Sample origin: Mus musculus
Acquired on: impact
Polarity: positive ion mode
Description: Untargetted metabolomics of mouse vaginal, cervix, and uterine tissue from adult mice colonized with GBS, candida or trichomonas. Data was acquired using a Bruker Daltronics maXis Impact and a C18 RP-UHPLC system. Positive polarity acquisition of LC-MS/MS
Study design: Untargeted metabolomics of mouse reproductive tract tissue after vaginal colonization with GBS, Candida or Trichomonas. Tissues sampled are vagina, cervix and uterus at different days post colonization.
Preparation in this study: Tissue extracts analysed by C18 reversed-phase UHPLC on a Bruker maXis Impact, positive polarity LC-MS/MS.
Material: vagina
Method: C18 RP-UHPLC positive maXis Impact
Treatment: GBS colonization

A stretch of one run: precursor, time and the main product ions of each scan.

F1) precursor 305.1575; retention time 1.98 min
[251.9153,5]
[260.9224,10]
[263.9097,11]
[269.9202,7]
[305.1577,100]

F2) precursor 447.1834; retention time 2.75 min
[84.0805,5]
[110.0721,10]
[120.0804,12]
[129.1017,8]
[225.0947,6]
[262.9135,10]
[368.8871,7]
[398.8491,5]
[414.8658,6]
[428.8549,6]
[447.1833,100]

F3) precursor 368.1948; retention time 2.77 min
[58.9626,1]
[176.1078,10]
[193.9487,3]
[202.9531,2]
[247.9345,2]
[283.1407,7]
[284.1520,2]
[290.9054,1]
[327.8871,1]
[328.8885,1]
[328.9323,2]
[332.8720,1]
[368.1943,100]

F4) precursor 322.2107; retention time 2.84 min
[70.0666,6]
[98.0369,5]
[98.0603,68]
[124.0744,7]
[152.1084,68]
[153.1095,7]
[223.9290,5]
[232.9372,15]
[237.1608,100]
[238.1627,23]
[269.9278,7]
[290.8996,15]
[296.9166,5]
[314.9330,6]
[322.2124,53]

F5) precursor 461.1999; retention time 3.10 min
[86.0965,1]
[150.0929,1]
[350.8778,1]
[368.8820,1]
[459.1279,2]
[459.1861,22]
[461.2001,100]

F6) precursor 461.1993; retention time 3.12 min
[70.0679,2]
[129.1039,2]
[459.1843,51]
[461.1988,100]

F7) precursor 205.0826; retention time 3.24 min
[84.9612,6]
[106.0665,7]
[116.0359,8]
[124.0109,6]
[125.0430,6]
[138.9640,7]
[142.0190,20]
[149.0612,14]
[156.9775,13]
[158.0670,41]
[163.0345,17]
[164.0424,100]
[165.0472,8]
[174.9858,20]
[178.0402,5]
[184.9691,10]

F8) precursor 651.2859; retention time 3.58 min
[488.8028,3]
[622.0262,3]
[649.2664,25]
[651.2831,100]

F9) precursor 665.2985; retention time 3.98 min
[86.0974,4]
[110.0680,3]
[475.2155,3]
[553.7664,2]
[622.0336,11]
[623.0380,2]
[663.2899,4]
[665.3004,100]

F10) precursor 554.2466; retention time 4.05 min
[110.0686,5]
[500.2150,4]
[518.2198,4]
[536.2357,22]
[537.2279,6]
[552.2335,5]
[554.2470,100]

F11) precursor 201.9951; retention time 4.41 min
[122.9486,7]
[140.9608,14]
[150.9554,8]
[156.9722,3]
[158.9706,29]
[168.9661,6]
[174.9846,16]
[176.9805,100]
[177.9791,7]
[178.9756,6]
[194.9904,40]
[196.9934,5]

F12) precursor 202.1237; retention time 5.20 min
[138.9639,4]
[140.9595,14]
[150.9550,7]
[158.9708,25]
[174.9849,15]
[176.9809,100]
[177.9820,5]
[178.9752,3]
[194.9917,36]

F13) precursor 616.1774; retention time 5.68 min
[269.9337,1]
[393.9781,2]
[415.9930,1]
[455.9968,1]
[475.9922,2]
[477.9856,2]
[498.1602,2]
[499.1517,1]
[540.0089,5]
[543.1587,1]
[555.1656,2]
[556.1642,1]
[557.1652,33]
[558.0176,3]
[558.1668,14]
[559.1725,3]
[614.1820,6]
[616.1776,100]

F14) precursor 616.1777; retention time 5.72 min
[437.1905,1]
[498.1438,1]
[540.0055,1]
[543.1514,1]
[555.1700,2]
[556.1711,1]
[557.1639,27]
[558.1665,10]
[559.1696,2]
[614.1813,7]
[616.1776,100]

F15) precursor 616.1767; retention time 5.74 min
[498.1487,1]
[543.1496,1]
[555.1678,2]
[556.1710,1]
[557.1641,27]
[558.1660,11]
[559.1681,2]
[614.1819,8]
[616.1772,100]

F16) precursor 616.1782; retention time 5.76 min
[498.1514,1]
[540.0060,1]
[543.1505,1]
[555.1690,2]
[556.1730,1]
[557.1645,34]
[558.1658,13]
[559.1707,2]
[614.1831,8]
[616.1776,100]

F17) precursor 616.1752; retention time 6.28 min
[399.8546,2]
[449.2012,2]
[455.9977,3]
[477.9854,3]
[514.7780,3]
[540.0076,7]
[557.1635,29]
[558.0140,7]
[558.1675,17]
[572.1506,3]
[614.1092,3]
[614.1792,10]
[616.1776,100]

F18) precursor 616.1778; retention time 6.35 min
[455.9969,4]
[475.9962,7]
[477.9937,6]
[540.0054,12]
[557.1645,28]
[558.0132,5]
[558.1685,13]
[572.1385,5]
[614.1813,10]
[616.1771,100]

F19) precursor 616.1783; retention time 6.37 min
[393.9699,4]
[413.9811,5]
[475.9938,4]
[477.9887,5]
[540.0058,6]
[556.1746,4]
[557.1650,26]
[558.0148,7]
[558.1687,13]
[572.1574,4]
[614.1743,11]
[616.1779,100]

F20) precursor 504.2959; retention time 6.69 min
[102.0914,5]
[222.0420,4]
[283.2641,100]
[284.2664,24]
[380.3124,4]
[504.2943,23]

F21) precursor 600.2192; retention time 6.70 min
[145.1019,8]
[283.2632,100]
[284.2666,16]
[285.2671,3]
[313.2021,9]
[331.2144,15]
[396.2800,7]
[476.2371,54]
[477.2410,11]
[478.2378,7]
[486.8044,3]
[494.2460,17]
[495.2479,9]
[504.2985,15]
[505.2984,4]
[600.2173,15]

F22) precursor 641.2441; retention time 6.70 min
[283.2109,3]
[283.2635,100]
[284.2678,24]
[313.2067,5]
[331.2153,13]
[396.2775,8]
[397.2827,4]
[414.2908,3]
[476.2367,59]
[477.2395,13]
[478.2333,5]
[494.2466,30]
[495.2482,6]
[600.2186,22]
[601.2213,8]
[602.2167,3]
[618.2306,11]
[619.2315,3]

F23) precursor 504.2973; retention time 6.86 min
[102.0910,8]
[142.0827,2]
[222.0428,2]
[283.2637,100]
[284.2672,21]
[285.2690,1]
[380.3152,7]
[381.3147,1]
[402.3574,1]
[504.2975,24]

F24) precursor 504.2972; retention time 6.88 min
[102.0915,12]
[142.0842,1]
[146.9725,3]
[188.0596,3]
[206.0707,6]
[268.0209,2]
[283.2641,100]
[284.1933,1]
[284.2675,24]
[285.2708,2]
[329.8938,1]
[380.3142,8]
[381.3181,3]
[415.1914,1]
[473.1953,1]
[474.2010,2]
[504.2964,23]

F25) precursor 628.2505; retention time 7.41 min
[184.0689,3]
[311.2961,100]
[312.3001,30]
[341.2398,9]
[359.2463,9]
[360.2526,4]
[377.2596,4]
[424.3064,8]
[425.3107,4]
[504.2694,45]
[505.2712,15]
[506.2731,6]
[522.2776,14]
[523.2742,4]
[532.3288,21]
[533.3309,9]
[625.0351,12]
[628.2532,11]

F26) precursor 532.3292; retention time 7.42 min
[102.0918,9]
[142.0840,3]
[146.9775,3]
[311.2955,100]
[312.2971,15]
[313.3022,3]
[408.3463,9]
[449.1805,3]
[532.3301,37]

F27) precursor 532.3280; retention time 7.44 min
[102.0899,9]
[311.2946,100]
[312.2981,17]
[331.2165,3]
[408.3460,4]
[506.8171,3]
[532.3284,27]

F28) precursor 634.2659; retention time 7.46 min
[142.9383,5]
[204.0295,15]
[311.2948,100]
[312.2952,26]
[368.3517,16]
[369.3543,5]
[508.2661,6]
[510.2820,43]
[511.2925,16]
[634.2715,41]

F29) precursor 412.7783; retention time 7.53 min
[86.0960,9]
[87.0991,4]
[124.9993,15]
[163.0139,13]
[184.0719,13]
[216.9795,4]
[319.1993,16]
[320.2036,5]
[337.1372,5]
[337.2068,100]
[338.2079,22]
[339.2228,13]
[341.2390,13]
[355.2146,13]
[359.2431,14]
[370.8855,5]
[410.2467,15]
[411.2552,5]

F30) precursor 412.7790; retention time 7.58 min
[71.0746,4]
[86.0960,9]
[124.9995,14]
[163.0169,18]
[184.0707,6]
[319.1972,17]
[320.2001,3]
[337.2054,100]
[338.2097,24]
[339.2184,12]
[341.2388,10]
[342.2415,4]
[347.2262,4]
[355.2170,19]
[359.2480,13]
[360.2479,4]
[365.2433,5]
[410.2473,14]

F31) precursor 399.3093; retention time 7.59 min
[86.0982,2]
[163.0138,2]
[216.9758,1]
[311.1928,1]
[313.2032,1]
[321.2161,1]
[330.8913,1]
[331.2171,2]
[337.2054,2]
[339.2172,7]
[340.2254,1]
[357.2315,4]
[399.3087,100]

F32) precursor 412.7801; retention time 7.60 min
[71.0749,3]
[86.0958,12]
[124.9998,9]
[163.0170,15]
[184.0741,8]
[258.0397,4]
[311.2980,3]
[319.1971,20]
[337.2049,100]
[338.2087,18]
[339.2233,10]
[341.1966,4]
[341.2339,10]
[355.2152,11]
[357.2327,4]
[359.2465,11]
[410.2495,8]
[411.2479,7]

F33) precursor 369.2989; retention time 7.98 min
[154.9415,6]
[162.9511,6]
[180.9579,9]
[198.9675,15]
[216.9786,12]
[264.2686,11]
[362.2594,9]
[369.2965,100]

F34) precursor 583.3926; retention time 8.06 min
[558.0186,5]
[583.3954,100]

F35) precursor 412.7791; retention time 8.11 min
[86.0956,9]
[124.9979,5]
[163.0163,21]
[184.0752,12]
[198.9686,7]
[216.9794,12]
[258.0422,12]
[264.2668,9]
[319.1953,16]
[320.1974,6]
[337.2065,100]
[338.2096,19]
[339.2212,7]
[355.2152,12]
[359.2480,12]
[360.2531,7]
[362.2584,6]
[371.2674,10]

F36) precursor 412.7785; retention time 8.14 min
[86.0950,7]
[124.9993,9]
[163.0172,17]
[180.9568,9]
[184.0736,8]
[198.9689,8]
[216.9791,7]
[264.2661,7]
[319.1938,22]
[337.2050,100]
[338.2093,25]
[339.2227,10]
[341.2317,9]
[355.2152,18]
[359.2502,9]
[362.2573,5]
[371.2586,15]
[371.7701,9]

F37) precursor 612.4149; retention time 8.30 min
[184.0754,3]
[612.4145,100]

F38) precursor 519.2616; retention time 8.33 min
[162.9474,2]
[198.9654,2]
[216.9778,4]
[253.1436,3]
[258.0383,3]
[264.2693,4]
[362.2603,9]
[362.7660,5]
[371.2664,18]
[371.7659,10]
[372.2662,2]
[380.2719,11]
[380.7671,2]
[391.7770,2]
[477.2332,2]
[516.3415,2]
[519.2611,100]

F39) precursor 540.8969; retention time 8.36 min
[163.0139,6]
[319.1959,14]
[337.2051,100]
[338.2109,16]
[339.2116,5]
[355.2145,8]
[359.2493,9]
[447.2894,5]
[497.2865,9]
[502.3285,13]
[505.3517,5]
[506.3591,59]
[507.3661,15]

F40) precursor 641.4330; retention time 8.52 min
[311.2935,3]
[639.3989,7]
[641.4342,100]

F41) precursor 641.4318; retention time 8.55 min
[639.3906,5]
[641.4335,100]

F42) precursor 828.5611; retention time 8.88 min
[86.0963,9]
[146.9817,33]
[184.0741,100]
[208.0020,5]
[478.3306,3]
[623.4962,5]
[624.5078,4]
[645.4860,39]
[646.4926,14]
[647.4912,8]
[649.5201,4]
[769.4821,31]
[770.4875,19]
[771.4878,7]
[772.5042,3]
[773.5104,3]
[775.5237,3]
[828.5511,50]

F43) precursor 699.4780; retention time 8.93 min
[125.0000,3]
[158.9632,2]
[184.0733,100]
[185.0769,3]
[226.9526,4]
[311.2614,4]
[311.2910,7]
[337.2683,3]
[339.2854,2]
[653.4709,2]
[664.4438,2]
[699.4771,60]

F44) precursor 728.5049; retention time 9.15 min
[146.9820,20]
[164.9928,5]
[184.0740,27]
[337.2740,12]
[338.2803,6]
[339.2909,9]
[362.2767,7]
[542.4832,7]
[544.5038,10]
[545.4583,9]
[585.5262,16]
[586.5311,6]
[666.4840,8]
[668.5060,15]
[669.4504,9]
[669.5103,6]
[725.5586,6]
[728.4982,100]

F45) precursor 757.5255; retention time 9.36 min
[86.0957,2]
[125.0005,1]
[146.9817,20]
[184.0738,100]
[185.0773,4]
[549.4888,5]
[550.4917,4]
[551.5049,1]
[571.4717,8]
[572.4711,3]
[575.5025,3]
[577.5171,2]
[695.4588,6]
[696.4652,4]
[697.4738,2]
[754.5339,11]
[755.5452,6]
[757.5220,40]

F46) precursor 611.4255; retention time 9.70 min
[255.2327,64]
[256.2364,12]
[282.2770,5]
[283.2655,50]
[284.2755,5]
[611.4255,100]

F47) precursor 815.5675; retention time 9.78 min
[120.9679,3]
[164.0093,2]
[184.0732,100]
[185.0762,5]
[207.9992,20]
[443.2570,2]
[605.5454,4]
[606.5468,2]
[627.5357,5]
[628.5404,2]
[629.5463,4]
[745.4794,2]
[759.5322,2]
[812.5273,15]
[812.6166,5]
[813.5319,9]
[813.6183,4]
[815.5614,79]

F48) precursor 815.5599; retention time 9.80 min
[86.0958,2]
[120.9662,6]
[124.9989,3]
[184.0340,3]
[184.0732,100]
[185.0779,7]
[207.9981,24]
[605.5425,3]
[627.5365,5]
[628.5417,4]
[629.5504,3]
[812.5187,18]
[812.6171,4]
[813.5309,11]
[813.6094,3]
[813.6758,2]
[814.0508,3]
[815.5610,100]

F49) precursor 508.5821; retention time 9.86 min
[506.5778,4]
[508.5820,100]

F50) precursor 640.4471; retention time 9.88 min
[158.9656,4]
[226.9500,5]
[283.2603,17]
[284.2679,9]
[311.3010,10]
[390.8549,4]
[638.6192,5]
[640.4489,100]

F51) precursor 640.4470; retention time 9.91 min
[90.9777,5]
[216.9207,6]
[283.2641,13]
[311.2951,10]
[322.8721,5]
[638.7520,5]
[640.4451,100]

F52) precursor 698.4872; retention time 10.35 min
[90.9758,8]
[158.9641,35]
[226.9512,100]
[294.9403,7]
[311.3003,8]
[312.3011,8]
[362.9269,9]
[430.9152,5]
[698.4866,97]

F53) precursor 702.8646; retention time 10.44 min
[90.9770,4]
[158.9650,29]
[184.0756,3]
[226.9518,100]
[227.9552,4]
[265.9639,5]
[294.9389,6]
[362.9272,17]
[430.9113,3]

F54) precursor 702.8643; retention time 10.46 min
[90.9768,7]
[129.9857,3]
[158.9398,2]
[158.9632,28]
[197.9720,3]
[226.9524,100]
[227.9490,2]
[252.8775,2]
[265.9633,6]
[294.9398,7]
[362.9275,11]
[430.9178,8]
[699.4969,7]
[699.9899,3]

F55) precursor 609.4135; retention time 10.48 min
[90.9750,4]
[129.9870,20]
[158.9636,8]
[200.9532,9]
[226.9506,7]
[255.2348,6]
[265.9625,5]
[283.2659,9]
[284.2639,5]
[609.4147,100]

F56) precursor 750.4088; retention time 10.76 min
[226.9528,4]
[361.2736,2]
[693.3551,1]
[709.2191,1]
[709.3813,100]
[710.3853,52]
[711.3805,47]
[712.3835,20]
[713.3915,3]
[750.4044,1]

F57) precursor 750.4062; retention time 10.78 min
[158.9648,1]
[226.9507,2]
[361.2769,2]
[693.3462,1]
[709.3815,100]
[710.3846,42]
[711.2477,1]
[711.3824,52]
[712.3834,19]
[713.3848,4]
[750.4124,1]

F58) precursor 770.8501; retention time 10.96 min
[90.9757,3]
[129.9899,2]
[158.9638,19]
[164.0088,2]
[195.0029,3]
[226.9516,100]
[227.9548,3]
[265.9631,12]
[294.9427,8]
[362.9279,23]
[430.9152,12]
[498.8994,2]
[731.5060,2]
[767.5356,2]

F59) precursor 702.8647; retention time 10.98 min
[90.9764,5]
[129.9878,2]
[158.9651,30]
[197.9747,1]
[226.9523,100]
[227.9550,2]
[265.9622,5]
[294.9368,8]
[362.9287,13]
[363.9290,1]
[430.9127,5]

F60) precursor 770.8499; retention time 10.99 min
[90.9772,6]
[129.9881,2]
[158.9655,14]
[164.0103,2]
[184.0766,2]
[195.0031,2]
[226.9520,100]
[227.9566,6]
[265.9645,8]
[294.9388,8]
[362.9279,18]
[430.9160,10]
[498.9025,3]

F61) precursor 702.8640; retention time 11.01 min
[90.9759,7]
[129.9873,3]
[158.9642,21]
[197.9752,3]
[226.9511,100]
[227.9550,4]
[265.9624,6]
[294.9398,5]
[362.9271,17]
[430.9150,5]
[648.1124,1]

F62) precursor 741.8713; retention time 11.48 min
[90.9781,7]
[129.9871,18]
[158.9653,22]
[184.0724,5]
[197.9727,15]
[200.9509,6]
[226.9513,82]
[265.9621,100]
[294.9437,6]
[333.9478,8]
[334.9471,5]
[362.9265,11]
[401.9428,10]
[469.9211,7]
[603.5287,5]

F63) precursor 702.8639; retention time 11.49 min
[90.9764,9]
[129.9870,3]
[158.9637,31]
[197.9757,1]
[216.9234,1]
[226.9003,1]
[226.9518,100]
[227.9543,4]
[265.9603,5]
[294.9397,5]
[362.9273,13]
[363.9308,1]
[430.9144,5]

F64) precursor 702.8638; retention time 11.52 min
[90.9771,8]
[129.9874,3]
[158.9641,28]
[197.9758,2]
[226.9518,100]
[227.9558,5]
[228.9555,2]
[265.9627,5]
[294.9383,6]
[362.9277,13]
[430.9145,5]
[700.4678,1]

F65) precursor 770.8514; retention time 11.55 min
[90.9760,6]
[129.9886,3]
[158.9635,11]
[195.0032,2]
[226.9516,100]
[227.9546,3]
[228.9586,2]
[265.9617,7]
[294.9387,7]
[362.9275,24]
[364.9298,1]
[430.9127,13]
[498.9003,2]

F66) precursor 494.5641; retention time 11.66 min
[90.9760,39]
[158.9639,100]
[226.9514,58]
[492.5456,5]
[494.5687,74]

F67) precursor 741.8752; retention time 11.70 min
[90.9765,9]
[129.9869,18]
[158.9632,19]
[197.9742,16]
[200.9517,6]
[226.9512,94]
[243.9435,4]
[265.9631,100]
[266.9657,7]
[294.9349,9]
[333.9486,7]
[336.9297,4]
[362.9271,16]
[401.9394,14]
[430.9151,5]
[469.9278,11]
[603.5335,6]

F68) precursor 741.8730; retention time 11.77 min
[90.9759,5]
[129.9875,19]
[158.9651,19]
[197.9760,16]
[200.9537,5]
[226.9522,74]
[227.9533,4]
[265.9638,100]
[266.9662,6]
[352.8301,4]
[362.9243,7]
[401.9344,10]
[430.9135,5]

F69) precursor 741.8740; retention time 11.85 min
[90.9767,6]
[129.9869,20]
[158.9649,30]
[197.9717,15]
[200.9561,6]
[226.9506,89]
[243.9419,4]
[265.9633,100]
[266.9673,6]
[304.9790,5]
[333.9495,8]
[362.9255,14]
[363.9299,5]
[401.9405,17]
[430.9149,5]
[469.9319,5]

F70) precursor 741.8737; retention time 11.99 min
[90.9762,4]
[129.9887,10]
[158.9645,14]
[197.9732,10]
[226.9512,82]
[265.9626,100]
[266.9643,7]
[294.9395,5]
[333.9468,7]
[362.9268,18]
[401.9367,20]
[469.9238,7]

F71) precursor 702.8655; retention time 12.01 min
[90.9763,9]
[129.9870,2]
[158.9641,25]
[159.9652,1]
[197.9748,1]
[226.9107,2]
[226.9518,100]
[227.9567,3]
[228.9558,2]
[265.9646,3]
[294.9404,6]
[362.9268,13]
[430.9120,5]

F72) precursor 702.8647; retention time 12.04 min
[90.9756,6]
[129.9877,1]
[158.9644,32]
[226.9515,100]
[227.9545,4]
[228.9539,2]
[265.9624,3]
[294.9383,5]
[339.2888,1]
[362.9273,11]
[430.9131,5]

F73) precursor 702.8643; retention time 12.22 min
[90.9765,9]
[158.9646,27]
[184.0755,3]
[216.9212,2]
[226.9517,100]
[227.9533,5]
[288.9286,2]
[294.9392,5]
[296.8672,1]
[339.2875,1]
[362.9270,12]
[430.9097,5]
